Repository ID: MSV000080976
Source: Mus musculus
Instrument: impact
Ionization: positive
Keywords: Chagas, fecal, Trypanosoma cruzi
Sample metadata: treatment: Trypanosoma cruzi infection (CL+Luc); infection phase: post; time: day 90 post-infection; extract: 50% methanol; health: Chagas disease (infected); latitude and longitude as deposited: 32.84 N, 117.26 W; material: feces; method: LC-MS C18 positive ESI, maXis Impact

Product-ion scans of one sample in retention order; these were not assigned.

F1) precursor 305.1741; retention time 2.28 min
  84.0865 930
  85.0336 828
  100.0813 10000
  128.0761 595
  132.1060 726
  137.1127 1904
  146.0866 3157
  156.0714 617
  221.1678 1144
  239.0246 1107
  257.0369 869
  263.9077 2318
  264.2112 2130
  266.1889 1389

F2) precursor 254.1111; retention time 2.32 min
  70.0714 413
  158.9325 441
  162.0608 669
  174.9883 687
  185.0269 534
  198.9351 1570
  213.9256 580
  216.9433 2118
  234.9549 10000
  235.9545 1893
  236.9533 762
  248.9395 459

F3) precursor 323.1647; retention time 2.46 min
  84.0867 1359
  129.1082 659
  137.0645 3606
  138.0646 837
  144.0849 10000
  145.0897 1071
  156.0848 1052
  162.0596 860
  166.0635 654
  206.1228 1144
  236.1313 2456
  276.1282 814
  287.1493 869
  305.1624 691

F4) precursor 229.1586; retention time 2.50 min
  70.0713 3792
  72.0872 1738
  86.1020 4536
  107.0538 689
  110.0766 1116
  116.0760 10000
  123.0481 823
  130.0711 512
  134.0668 585
  136.0815 591
  149.0659 1244
  185.0736 475
  210.0778 689

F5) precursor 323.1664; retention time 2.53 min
  70.0718 766
  84.0864 1394
  107.0548 1130
  110.0747 1151
  137.0646 4775
  143.0768 804
  144.0855 10000
  145.0876 782
  156.0847 870
  162.0594 1101
  206.1219 2930
  236.1320 2185
  238.0047 921
  305.1598 841

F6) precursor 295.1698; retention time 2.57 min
  84.0499 2061
  86.1021 2832
  107.0537 1726
  108.0503 1582
  120.0855 10000
  136.0669 7871
  162.0607 4543
  206.0445 1473
  206.1225 1569
  208.0620 2108
  224.0557 1848
  248.0959 1964
  250.0340 1924
  252.0506 2354

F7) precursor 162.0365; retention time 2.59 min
  89.0441 4495
  105.0489 600
  106.0705 793
  107.0543 1201
  116.0544 10000
  117.0601 984
  133.0573 815
  134.0647 3972
  144.0496 6987
  145.0543 827
  146.0642 558

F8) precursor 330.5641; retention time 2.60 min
  162.0596 10000
  163.0629 930
  202.0217 658
  208.0642 1100
  210.0474 669
  220.0322 908
  228.0583 533
  238.0425 1328
  246.0110 778
  254.0371 712
  256.0527 1199
  264.0219 1912
  282.0319 4275
  300.0421 680

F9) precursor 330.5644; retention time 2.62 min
  162.0598 10000
  163.0631 937
  202.0218 790
  208.0642 859
  210.0479 738
  220.0325 971
  228.0582 513
  238.0427 1315
  246.0117 813
  254.0374 629
  256.0533 1366
  264.0217 1874
  282.0324 3843
  300.0426 551

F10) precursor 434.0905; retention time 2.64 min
  162.0596 6470
  163.0630 729
  190.0544 778
  208.0647 2084
  230.0465 10000
  231.0496 620
  246.0109 625
  264.0219 1569
  282.0321 3613
  283.0355 462
  300.0421 624

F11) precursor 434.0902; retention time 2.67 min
  162.0598 5674
  163.0629 626
  190.0543 785
  208.0644 1541
  230.0464 10000
  231.0500 566
  246.0114 574
  264.0218 1432
  282.0319 3174
  300.0426 455

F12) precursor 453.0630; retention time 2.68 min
  162.0606 2163
  202.0225 713
  208.0657 880
  220.0312 574
  230.0470 632
  238.0427 1227
  246.0136 2085
  254.0373 543
  256.0533 1538
  264.0218 4397
  282.0318 10000
  283.0366 1283
  300.0427 1460
  453.0630 1245

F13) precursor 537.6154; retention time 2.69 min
  162.0595 10000
  163.0630 1028
  190.0540 3123
  208.0644 6143
  209.0676 741
  246.0107 850
  264.0216 2357
  282.0323 4700
  283.0345 555
  300.0419 803
  453.0632 6958
  454.0660 1862
  471.0731 2368
  472.0766 494

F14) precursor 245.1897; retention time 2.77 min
  85.0346 550
  86.1025 1399
  134.0665 966
  144.0495 1538
  155.1223 752
  162.0597 10000
  190.0234 528
  192.0373 1320
  202.0219 963
  210.0482 1576
  220.0330 1350
  228.0572 1583
  236.0274 898
  238.0420 1705

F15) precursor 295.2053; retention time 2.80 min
  84.0868 1364
  102.0972 1263
  107.0546 7529
  136.0799 1049
  149.0647 1335
  150.0818 4951
  161.1113 872
  162.0597 2661
  206.1215 10000
  207.1233 1163
  226.0501 907
  252.0482 1281
  278.1782 6113
  279.1841 1107

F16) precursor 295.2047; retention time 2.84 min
  84.0866 1180
  91.0597 1813
  107.0542 5474
  110.0776 1366
  119.0545 2496
  120.0494 1204
  136.0808 8940
  150.0817 10000
  162.0592 1725
  206.1212 6855
  208.0586 1072
  226.0482 1053
  252.0483 1482
  278.1776 3491

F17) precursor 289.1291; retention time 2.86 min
  84.0872 2455
  86.1018 1881
  110.0757 2208
  119.0535 1681
  146.0654 1401
  156.0843 2776
  174.0598 1367
  217.1082 10000
  220.0306 2014
  238.0434 2996
  256.0531 1935
  264.0234 2035
  282.0306 2201
  289.1280 5161

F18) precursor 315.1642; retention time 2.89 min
  70.0720 3752
  84.0872 2294
  86.1015 2113
  102.0965 2401
  110.0768 10000
  116.0762 7700
  162.0581 2242
  178.0671 2200
  222.0919 2617
  223.1586 1998
  239.1172 2891
  259.1238 3049
  263.1193 2681
  277.1322 4614

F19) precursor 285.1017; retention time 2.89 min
  110.0760 1293
  120.0871 2177
  156.0775 1801
  159.0960 4531
  162.0603 1458
  171.0973 3279
  185.0968 2118
  186.1056 2842
  214.1022 10000
  215.1028 1932
  254.0389 1254
  260.1087 2256
  282.0312 3147
  285.1008 8706

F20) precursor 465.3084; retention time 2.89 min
  100.0812 4360
  107.0534 569
  129.1068 680
  130.0912 3479
  162.0604 939
  171.1541 4753
  201.1637 2349
  208.0747 576
  220.1372 648
  237.1023 1177
  239.1175 1133
  317.2615 997
  349.2153 1360
  465.3100 10000

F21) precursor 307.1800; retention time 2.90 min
  70.0716 10000
  107.0535 989
  110.0760 1443
  112.0923 7520
  130.0683 983
  137.0645 3967
  146.0331 1102
  162.0606 1511
  170.1014 1786
  175.1237 1682
  203.0376 2192
  221.0491 1714
  305.1556 1042
  307.1800 2198

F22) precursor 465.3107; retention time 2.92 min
  86.1017 1078
  100.0809 4360
  130.0903 3904
  162.0568 1046
  171.1545 3962
  201.1661 1486
  208.0725 1320
  209.1089 1234
  213.1293 1057
  237.0999 1920
  317.2586 1287
  330.1251 1593
  349.2138 1833
  465.3087 10000

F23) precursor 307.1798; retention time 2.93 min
  70.0719 10000
  72.0880 693
  84.0866 999
  86.1022 1028
  110.0766 1114
  112.0924 5786
  116.0762 551
  137.0642 4036
  162.0589 925
  170.0999 894
  175.1239 823
  203.0376 1031
  221.0497 778
  307.1813 1616

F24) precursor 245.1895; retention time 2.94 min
  69.0744 616
  84.0868 654
  86.1020 10000
  87.1062 801
  105.0614 623
  114.0601 540
  132.1059 582
  140.0735 714
  155.1243 1198
  162.0598 2142
  164.0717 503
  209.1002 605
  218.0196 503
  238.0421 843

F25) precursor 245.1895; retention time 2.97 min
  69.0769 795
  84.0868 1002
  86.1021 10000
  103.0596 1455
  110.0764 777
  120.0879 753
  128.0560 763
  140.0590 955
  146.0659 1263
  162.0582 1114
  220.0322 1151
  225.0807 1011
  238.0452 1034
  243.0925 1273

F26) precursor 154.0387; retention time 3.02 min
  102.0495 820
  104.0564 1170
  105.0498 904
  117.0644 630
  118.0707 1205
  128.0540 10000
  129.0629 6152
  130.0681 1879
  132.0485 3826
  133.0549 1009
  144.0508 1009
  145.0563 1100
  146.0643 8281
  147.0680 568

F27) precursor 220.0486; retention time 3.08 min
  91.0588 831
  118.0704 975
  128.0552 3398
  130.0707 914
  132.0502 1216
  146.0652 10000
  147.0684 1339
  156.0581 1409
  169.0282 818
  183.0306 1054
  184.0112 1864
  186.0269 862
  202.0209 2764
  204.0375 1041

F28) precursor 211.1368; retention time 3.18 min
  79.0601 1823
  81.0760 2015
  91.0598 3252
  93.0732 2122
  95.0547 1865
  105.0751 7998
  107.0915 1832
  109.0701 4607
  119.0920 1460
  131.0905 1885
  133.1061 10000
  147.1214 2708
  151.1174 5391
  155.0751 2015

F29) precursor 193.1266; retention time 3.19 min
  91.0600 2247
  105.0750 4248
  118.0693 583
  128.0544 6294
  129.0566 1193
  131.0903 561
  132.0494 1704
  133.1060 4680
  146.0648 10000
  147.0687 1418

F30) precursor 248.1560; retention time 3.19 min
  84.0868 1334
  91.0598 967
  107.0542 1193
  112.1172 2290
  113.0761 1180
  119.0545 729
  120.0617 1019
  131.0542 1149
  155.1229 6260
  179.0896 735
  182.0770 899
  210.0719 1495
  225.0949 10000
  226.0969 1307
